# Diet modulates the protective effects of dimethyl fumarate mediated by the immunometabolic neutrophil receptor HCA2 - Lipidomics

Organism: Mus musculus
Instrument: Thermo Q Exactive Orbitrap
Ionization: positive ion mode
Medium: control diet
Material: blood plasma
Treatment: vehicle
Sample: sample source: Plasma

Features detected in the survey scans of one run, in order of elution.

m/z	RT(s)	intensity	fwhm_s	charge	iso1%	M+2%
767.607	693	8.0e5	11	-	-	-
639.497	693	7.5e5	12	-	-	-
1047.446	693	5.6e5	11	-	-	-
773.589	693	5.1e5	25	-	-	-
947.637	693	4.8e5	34	-	-	-
899.111	693	4.5e5	51	-	-	-
718.576	695	1.2e7	19	1	45	-
748.587	695	1.1e7	19	1	43	12
740.557	695	2.1e6	15	1	49	-
835.666	695	1.6e6	11	-	-	-
663.498	695	1.4e6	11	-	-	-
1014.180	695	9.3e5	44	-	-	-
658.540	695	8.4e5	11	-	-	-
758.606	695	8.1e5	15	-	-	-
1014.435	695	7.3e5	29	-	-	-
1464.857	695	6.7e5	12	-	-	-
992.670	695	5.1e5	37	-	-	-
689.513	698	7.1e6	12	1	46	-
766.538	698	5.7e6	12	1	45	-
825.620	698	5.3e6	22	-	-	-
1530.149	698	2.8e6	12	1	99	-
788.520	698	2.5e6	12	-	-	-
884.616	698	2.4e6	15	-	-	-
844.618	698	2.4e6	19	1	56	-
1476.112	698	2.3e6	8	-	-	-
1574.109	698	2.0e6	15	-	-	-
846.599	698	1.8e6	19	-	-	-
1553.134	698	1.7e6	12	-	-	-
1442.874	698	1.2e6	15	-	-	-
856.506	698	1.1e6	12	-	-	-
856.581	698	1.0e6	25	1	46	-
796.584	701	7.9e6	20	1	40	-
684.557	701	4.4e6	15	1	52	-
846.637	701	4.3e6	19	1	61	-
752.561	701	2.2e6	15	1	51	-
1578.144	701	2.0e6	13	1	94	89
926.587	701	1.9e6	17	1	69	-
667.530	701	1.5e6	15	-	-	-
766.573	701	1.5e6	17	1	50	-
864.573	701	1.1e6	31	-	-	-
